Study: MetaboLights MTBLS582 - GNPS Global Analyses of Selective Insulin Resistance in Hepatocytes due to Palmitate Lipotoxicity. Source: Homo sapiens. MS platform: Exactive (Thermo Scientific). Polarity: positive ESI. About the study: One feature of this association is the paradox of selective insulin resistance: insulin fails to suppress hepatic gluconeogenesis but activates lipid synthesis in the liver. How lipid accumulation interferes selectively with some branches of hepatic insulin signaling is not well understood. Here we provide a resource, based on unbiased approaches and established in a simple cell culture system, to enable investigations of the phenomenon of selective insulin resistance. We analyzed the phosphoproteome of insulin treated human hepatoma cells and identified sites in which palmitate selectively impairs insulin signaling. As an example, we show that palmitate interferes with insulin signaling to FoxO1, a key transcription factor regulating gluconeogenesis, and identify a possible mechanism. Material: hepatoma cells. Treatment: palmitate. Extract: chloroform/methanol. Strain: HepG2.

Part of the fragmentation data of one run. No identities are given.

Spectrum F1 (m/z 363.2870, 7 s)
{80.9484, 64} / {89.0603, 277} / {90.9771, 967} / {91.0676, 54} / {130.9643, 77} / {158.9636, 309} / {164.9213, 109} / {254.9439, 65} / {287.9906, 75} / {363.2859, 999}

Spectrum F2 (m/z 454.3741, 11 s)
{85.1017, 48} / {89.0603, 410} / {133.0858, 193} / {158.1823, 49} / {158.9778, 52} / {166.9781, 53} / {181.9656, 51} / {199.1696, 398} / {301.1404, 246} / {406.2763, 56} / {413.2662, 999}

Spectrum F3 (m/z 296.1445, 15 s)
{88.0763, 456} / {166.0084, 42} / {168.0423, 36} / {184.0191, 999} / {240.0816, 135}

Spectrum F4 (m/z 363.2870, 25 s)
{80.9487, 84} / {89.0601, 84} / {90.9771, 767} / {92.1047, 51} / {100.9627, 45} / {158.9637, 258} / {161.8673, 43} / {254.9789, 47} / {321.2375, 71} / {363.2867, 999}

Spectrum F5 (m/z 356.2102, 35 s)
{127.0866, 482} / {150.0913, 36} / {152.1068, 999} / {154.0973, 172} / {168.0766, 235} / {195.1488, 31} / {204.0533, 140} / {206.1649, 113} / {238.1550, 72} / {250.1547, 569} / {268.1654, 55} / {286.1313, 772} / {356.2099, 103}

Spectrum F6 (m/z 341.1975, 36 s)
{83.0863, 31} / {132.0444, 683} / {177.1021, 436} / {252.1493, 999} / {296.1391, 571} / {309.1651, 33} / {341.1937, 149}

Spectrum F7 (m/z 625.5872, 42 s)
{184.0732, 61} / {307.3103, 353} / {308.2944, 999} / {325.3209, 377} / {589.5656, 161}

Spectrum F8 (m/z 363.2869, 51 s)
{80.9485, 33} / {89.0603, 178} / {90.9773, 185} / {130.1485, 32} / {164.9204, 169} / {244.9008, 37} / {294.8780, 65} / {306.9378, 33} / {322.2699, 295} / {363.2877, 999}

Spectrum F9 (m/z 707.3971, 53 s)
{86.0970, 32} / {184.0734, 405} / {185.0769, 81} / {209.8040, 18} / {308.1353, 19} / {342.6804, 18} / {365.3030, 102} / {642.0676, 21} / {707.3970, 999}

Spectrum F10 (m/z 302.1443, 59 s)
{79.0135, 46} / {80.0939, 48} / {109.1012, 63} / {121.9818, 54} / {204.1386, 60} / {241.2353, 228} / {285.2683, 62} / {296.7524, 59} / {302.1446, 999}

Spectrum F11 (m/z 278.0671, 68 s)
{95.0496, 39} / {105.0453, 10} / {109.0107, 32} / {154.0776, 203} / {184.0341, 28} / {185.0420, 81} / {186.0495, 287} / {187.0524, 12} / {216.0058, 10} / {217.0122, 19} / {240.0487, 29} / {260.0648, 26} / {261.0726, 10} / {278.0667, 999}

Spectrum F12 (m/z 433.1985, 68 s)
{89.0606, 118} / {90.9770, 68} / {116.8658, 31} / {133.0857, 45} / {355.1977, 27} / {385.4491, 33} / {433.1990, 999}

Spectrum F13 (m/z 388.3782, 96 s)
{80.9484, 65} / {89.0602, 999} / {116.9683, 98} / {133.0859, 701} / {177.1115, 77} / {185.1071, 40} / {185.9749, 45} / {195.0366, 153} / {352.0293, 44} / {352.1495, 40} / {371.0889, 87}

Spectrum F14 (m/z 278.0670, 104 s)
{89.0607, 16} / {90.9771, 18} / {95.0499, 24} / {109.0106, 18} / {154.0775, 220} / {184.0345, 20} / {185.0420, 100} / {186.0494, 295} / {261.0720, 15} / {261.1646, 15} / {278.0667, 999}

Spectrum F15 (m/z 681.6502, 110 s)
{97.0544, 39} / {100.1124, 319} / {151.1193, 40} / {184.0735, 168} / {364.3576, 214} / {381.3830, 999} / {645.6271, 562}

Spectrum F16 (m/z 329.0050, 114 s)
{98.9846, 999} / {129.0183, 229} / {139.0026, 65} / {157.0131, 84} / {174.9921, 81} / {176.9891, 41} / {185.0804, 45} / {187.1116, 138} / {311.2927, 46}

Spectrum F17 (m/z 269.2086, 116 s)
{80.9486, 23} / {81.0705, 24} / {83.0862, 22} / {95.0860, 49} / {116.9679, 22} / {139.0022, 24} / {149.1330, 22} / {171.0802, 217} / {213.1270, 486} / {226.1348, 24} / {227.1429, 406} / {228.2314, 54} / {254.1663, 44} / {269.2085, 999}

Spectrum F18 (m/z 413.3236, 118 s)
{90.0967, 24} / {90.9774, 37} / {92.1114, 29} / {110.0264, 24} / {171.0048, 108} / {189.0154, 122} / {301.1413, 322} / {413.3224, 999}

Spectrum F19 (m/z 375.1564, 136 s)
{151.1163, 73} / {238.9995, 311} / {303.7696, 71} / {375.1561, 999}

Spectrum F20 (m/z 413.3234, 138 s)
{90.9774, 27} / {92.1051, 23} / {95.0862, 26} / {189.0160, 133} / {195.9832, 23} / {296.2284, 23} / {296.2946, 43} / {300.6886, 25} / {301.1403, 368} / {303.6696, 30} / {413.3218, 999}

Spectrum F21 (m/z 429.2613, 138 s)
{92.1118, 53} / {105.8629, 41} / {138.9857, 38} / {169.1203, 64} / {301.1410, 95} / {317.1365, 144} / {399.1570, 51} / {429.2581, 999}

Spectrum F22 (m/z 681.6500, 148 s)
{100.1126, 417} / {184.0732, 177} / {189.0545, 32} / {364.3557, 262} / {381.3833, 999} / {556.7914, 37} / {645.6283, 499}

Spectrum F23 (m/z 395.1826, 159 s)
{76.9339, 30} / {80.9486, 39} / {87.0450, 30} / {346.3817, 37} / {395.1826, 999}

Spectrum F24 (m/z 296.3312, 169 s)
{88.0762, 212} / {166.0081, 19} / {184.0190, 458} / {240.0818, 42} / {296.3307, 999}

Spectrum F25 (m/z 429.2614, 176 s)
{80.9350, 55} / {132.0325, 49} / {158.1723, 58} / {169.1198, 93} / {239.0355, 55} / {278.0016, 52} / {317.1356, 246} / {399.1551, 94} / {429.2572, 999}

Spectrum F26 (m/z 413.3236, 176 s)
{92.1112, 20} / {171.0051, 43} / {189.0160, 83} / {230.0676, 23} / {279.3093, 22} / {292.6894, 22} / {301.1410, 260} / {413.3224, 999}

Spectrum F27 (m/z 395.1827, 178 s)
{85.8821, 26} / {92.1053, 38} / {95.1059, 25} / {113.0967, 24} / {395.1827, 999}

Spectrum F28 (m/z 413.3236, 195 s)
{80.9483, 23} / {82.9452, 19} / {83.0112, 21} / {90.9771, 37} / {92.1047, 41} / {113.0208, 37} / {169.1086, 19} / {171.0051, 45} / {189.0157, 122} / {210.2679, 19} / {301.1404, 306} / {413.3216, 999}

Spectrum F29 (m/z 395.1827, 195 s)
{79.9314, 26} / {92.1058, 36} / {149.1389, 30} / {239.1616, 45} / {288.9555, 32} / {331.3107, 32} / {395.1818, 999}

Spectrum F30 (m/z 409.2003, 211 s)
{80.9485, 84} / {90.9774, 67} / {100.0758, 221} / {118.9874, 41} / {151.1618, 42} / {154.8532, 45} / {156.1383, 999} / {161.1683, 41} / {181.0846, 42} / {409.1981, 582}
